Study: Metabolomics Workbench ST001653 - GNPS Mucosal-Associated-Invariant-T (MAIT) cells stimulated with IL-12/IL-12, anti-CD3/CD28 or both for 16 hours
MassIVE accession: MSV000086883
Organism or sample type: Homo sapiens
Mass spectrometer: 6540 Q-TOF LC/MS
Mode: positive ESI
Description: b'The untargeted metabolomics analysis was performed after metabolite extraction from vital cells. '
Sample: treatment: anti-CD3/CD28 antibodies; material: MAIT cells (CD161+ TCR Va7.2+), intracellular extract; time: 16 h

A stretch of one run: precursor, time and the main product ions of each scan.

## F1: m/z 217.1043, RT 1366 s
74.0863 7
80.0505 16
82.9430 22
94.8979 33
129.0672 47
129.1128 2
129.1395 8
135.9234 16
135.9446 4
136.0740 8
136.0943 6
217.1031 100

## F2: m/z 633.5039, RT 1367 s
90.9762 13
112.1459 5
177.1242 8
280.1279 6
291.8495 4
339.8609 9
359.2178 13
359.2545 3
371.1633 11
377.2279 6
377.4092 4
378.7485 3
394.1681 3
406.2991 17
407.0173 3
421.2503 15
433.3224 6
434.3015 9
478.3250 12
493.5916 4
495.3515 9
498.8779 11
527.3250 11
532.1416 4
563.3812 6
568.1654 5
568.4486 4
571.7197 12
573.7350 6
592.3851 12
615.5860 5
630.5908 3
633.5038 100

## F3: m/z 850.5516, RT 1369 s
146.9777 14
237.0700 11
288.2981 5
288.9152 18
399.1739 4
509.2567 8
526.7076 4
590.7159 4
611.3215 4
634.2230 6
640.6895 5
642.8048 7
656.7189 5
669.4778 9
684.6756 5
690.7161 8
694.4971 7
710.6894 6
716.7429 12
722.4769 6
725.4860 4
775.5345 3
782.0118 11
782.5638 100
782.9923 4
783.2262 8
783.2912 5
783.5673 24
784.5769 10
785.6079 6
793.4852 6
805.4853 10
815.5392 11
831.5612 5
841.8166 14
850.5546 37

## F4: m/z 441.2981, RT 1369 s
75.0417 3
91.0263 7
111.8399 7
112.0403 25
203.0444 54
250.1538 60
257.9233 6
277.1948 3
278.9088 62
314.1960 12
314.2273 3
315.8665 47
315.9379 4
361.1692 61
369.3544 11
441.2957 100

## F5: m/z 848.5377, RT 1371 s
86.0941 10
96.9203 12
146.9814 14
262.9831 7
371.1601 6
415.1606 5
430.3000 3
459.3032 7
465.2433 4
477.3284 9
478.3298 14
580.7227 8
592.2739 3
597.4793 7
654.7468 3
680.5348 3
683.4526 6
721.0916 3
721.4781 8
755.5057 5
780.5493 100
780.9301 3
781.1324 3
781.1745 5
781.3621 4
781.5494 39
782.0231 4
782.0584 4
782.5620 43
782.8293 5
783.0314 6
783.5665 5
784.5363 5
784.9896 3
812.9384 4
848.5375 29

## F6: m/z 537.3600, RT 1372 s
128.8829 7
172.0445 6
227.1904 5
240.1810 7
275.0424 44
275.3040 14
320.0771 5
345.8980 6
346.8591 45
354.8250 22
376.8167 18
389.2609 15
400.8754 31
407.7756 8
408.1049 4
413.7577 9
414.9926 9
417.1465 49
417.1834 6
419.2170 24
424.1702 7
437.2951 100
443.6965 30
444.2751 28
444.4225 12
450.0869 4
472.7481 11
497.0852 39

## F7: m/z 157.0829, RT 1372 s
60.0428 44
60.0641 4
63.0019 20
72.9868 56
74.9290 100
74.9522 5
74.9663 3
88.0121 70
97.9629 61
98.0028 4
98.1061 7
118.0221 9
130.1656 7

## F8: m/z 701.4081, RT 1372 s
73.8829 7
115.0769 24
119.0806 4
184.0660 8
239.1299 5
269.3279 3
294.9374 32
309.9971 13
347.1361 28
378.7538 10
388.1686 5
397.2508 11
428.1170 8
468.7995 8
508.8507 6
520.7746 7
538.6737 7
542.7809 14
548.4175 7
557.6484 4
566.8798 14
567.3996 5
583.8315 23
611.6998 25
617.3067 15
619.0804 23
633.9294 4
670.9343 7
701.4061 100

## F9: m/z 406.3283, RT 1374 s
80.9465 100
80.9720 11
80.9991 3
86.0969 93
96.9215 28
134.0860 41
147.0286 9
149.0136 7
149.9707 3
192.1313 32
220.0188 25
220.0684 38
226.1671 28
271.1707 6
272.9114 34
272.9768 4
273.2365 9
274.1559 55
306.9161 74
321.7485 61
321.8257 4
335.0265 4
360.3253 46
360.4106 4
366.2205 31
366.3660 9
375.2461 60
379.4601 5

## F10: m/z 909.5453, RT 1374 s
96.0499 8
168.0960 5
287.2354 9
351.3016 6
355.3776 6
527.6022 25
550.3197 13
618.8478 5
650.6837 9
677.0853 24
678.3804 4
707.3589 6
708.3210 6
716.5799 19
718.7172 13
744.4410 27
749.6473 20
765.7789 10
766.6072 5
767.1962 13
787.4164 27
787.5743 7
804.1117 6
805.5398 18
821.7468 22
832.8707 32
838.3264 6
848.5213 17
848.5583 25
854.6943 13
862.0287 28
865.1140 12
871.3119 5
876.5159 6
880.1284 34
909.5440 100

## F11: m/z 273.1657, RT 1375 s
80.9447 31
108.0651 47
120.8794 41
146.9325 100
232.8865 18
246.9254 37
273.1665 17

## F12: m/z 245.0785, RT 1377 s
79.0102 7
79.9805 58
80.0065 6
84.9609 60
87.0993 24
123.9714 100
124.0208 4
126.8947 41
126.9430 5
173.8590 25
173.8875 4
185.8872 18
214.0823 56
215.0857 40
215.1363 2

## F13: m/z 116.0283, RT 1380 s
70.0644 31
72.9851 30
73.0335 4
74.9302 69
74.9633 5
75.0010 100
75.0479 4

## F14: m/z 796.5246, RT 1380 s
80.9476 100
80.9766 9
105.9233 6
123.0342 20
195.0015 56
195.0436 3
256.8070 24
256.8295 5
271.2050 25
335.7953 7
444.7177 9
508.9109 7
510.2246 18
525.8323 8
534.2383 6
542.1236 17
542.3343 12
580.6151 37
617.9802 14
618.1705 3
626.6428 24
652.6743 55
712.7787 63
713.1207 5
725.5898 11
730.1769 12
730.5528 4
752.6006 8
753.5126 7
763.6025 42
796.5250 72

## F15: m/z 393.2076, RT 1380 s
97.0259 75
176.9332 5
202.1036 37
225.1509 47
251.2565 6
253.8967 6
269.8591 34
279.2137 23
286.8418 32
290.0921 3
291.7637 3
291.9659 17
293.3411 7
308.7503 16
320.8837 10
322.0718 14
336.2469 14
370.1518 3
393.2118 100

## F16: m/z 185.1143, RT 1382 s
60.9371 18
60.9843 12
62.9271 29
74.0959 12
83.9930 3
84.9454 23
84.9593 59
86.9399 39
86.9798 2
97.0716 2
98.9606 84
99.9690 100
99.9977 7
100.0272 4
100.9327 10
100.9540 30
101.9640 67
103.0952 11
167.8713 24

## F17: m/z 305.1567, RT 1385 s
62.9283 10
84.9582 6
85.0566 1
116.9147 4
187.8801 3
204.8322 4
209.8731 5
285.9409 15
286.0129 1
305.1559 100

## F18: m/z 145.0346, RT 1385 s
60.9857 36
62.9290 42
62.9824 100
64.9791 12
65.0073 2
65.0690 4
68.9425 14
74.9286 15
85.9435 12
96.9603 4
103.9523 3
104.0080 28
105.9545 8
106.0037 26
106.9573 5
113.9635 23

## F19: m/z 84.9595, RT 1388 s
60.4727 91
77.9426 100

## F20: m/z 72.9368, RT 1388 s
63.9270 100

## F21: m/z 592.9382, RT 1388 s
126.0520 10
136.0578 17
248.0743 32
378.3914 9
383.9182 9
407.8494 47
407.9373 2
433.8889 26
433.9362 3
436.3398 9
445.6838 11
453.1034 14
458.1085 5
459.7856 11
463.7028 6
474.0893 16
474.7848 13
490.0945 6
502.9247 9
503.2672 5
522.6749 28
525.5865 13
529.2163 12
542.8934 4
557.2211 5
560.9102 100
560.9889 5
561.2122 5
563.8677 3

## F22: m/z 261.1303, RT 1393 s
84.9638 4
86.0963 22
113.8848 16
113.9080 21
125.9746 20
126.0025 2
126.9691 17
127.0058 1
151.9222 54
151.9633 2
151.9798 2
157.8742 34
172.8604 24
174.9359 15
176.0554 19
201.9135 14
214.8600 12
219.8868 5
232.8668 29
261.1319 100

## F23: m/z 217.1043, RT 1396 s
84.0432 17
93.9745 35
96.9353 96
96.9726 6
103.0039 10
115.0939 10
119.0686 13
128.8706 12
136.9358 18
141.9161 60
142.0183 26
145.9385 17
146.0052 8
146.9336 38
157.8981 100
161.9173 32
170.8650 36
170.8934 4
172.8623 40
172.8842 10
173.2095 11
177.0881 37
178.9472 46
184.9526 90
185.0113 5
190.8669 24
190.8900 4
191.0331 26
191.0742 4
198.9293 21
215.2274 3
217.1020 48

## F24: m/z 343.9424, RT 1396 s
136.0606 35
137.1557 10
162.1286 16
162.1981 32
165.1364 6
177.1092 55
178.0702 61
178.1477 3
186.8942 8
189.1968 3
206.8221 48
212.8149 30
239.8026 49
239.8433 8
242.8690 16
243.0257 13
245.1041 20
263.7909 61
264.8359 46
272.8765 100
275.8517 3
287.1318 14
304.9903 32
314.8474 84
315.3360 6

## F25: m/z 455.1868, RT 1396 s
96.9350 27
136.0612 16
148.0607 32
209.1067 4
286.8420 19
290.9962 8
328.7483 41
328.8304 2
357.6639 9
362.0125 9
366.7928 7
382.7181 32
382.7727 3
409.6677 3
409.7522 3
455.1833 100

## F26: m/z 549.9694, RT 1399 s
73.8896 6
136.0611 100
136.1107 4
177.0657 48
242.0840 10
355.2245 9
381.3205 7
440.6937 9
440.9008 8
452.3840 6
465.7534 54
465.8031 13
492.2526 35
492.3301 7
503.1735 5
516.1913 63
516.2384 8
516.2746 4
516.3065 2
531.9597 16
532.9527 10
546.9160 2

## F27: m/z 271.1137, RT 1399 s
90.9733 12
130.9432 46
130.9846 3
155.9012 100
155.9732 22
169.9158 13
212.9467 11
231.8581 19
253.2073 10
254.7658 30
255.8500 3
259.8416 5
271.1122 12

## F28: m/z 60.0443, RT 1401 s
60.0802 100
60.1206 2
60.1419 13

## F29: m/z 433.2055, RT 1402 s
122.8672 5
136.9114 18
229.0708 10
327.8470 9
329.2805 100
329.3555 5
329.3984 4
336.7126 9
353.0054 6
355.8112 7
362.8021 32
365.7991 21
372.2702 47
372.3185 5
374.7192 44
377.2880 14
381.8289 5
384.9151 4
388.7806 6
391.2403 13
410.1055 28
418.7751 46
430.1881 54

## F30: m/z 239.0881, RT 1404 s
84.9593 72
88.0812 26
95.0821 59
97.9905 99
116.8921 14
136.0590 100
149.9073 41
152.9085 44
156.8916 62
166.9578 47
166.9796 10
172.0254 28
185.8892 18
189.0645 34
190.9319 81
190.9636 8
224.9254 54
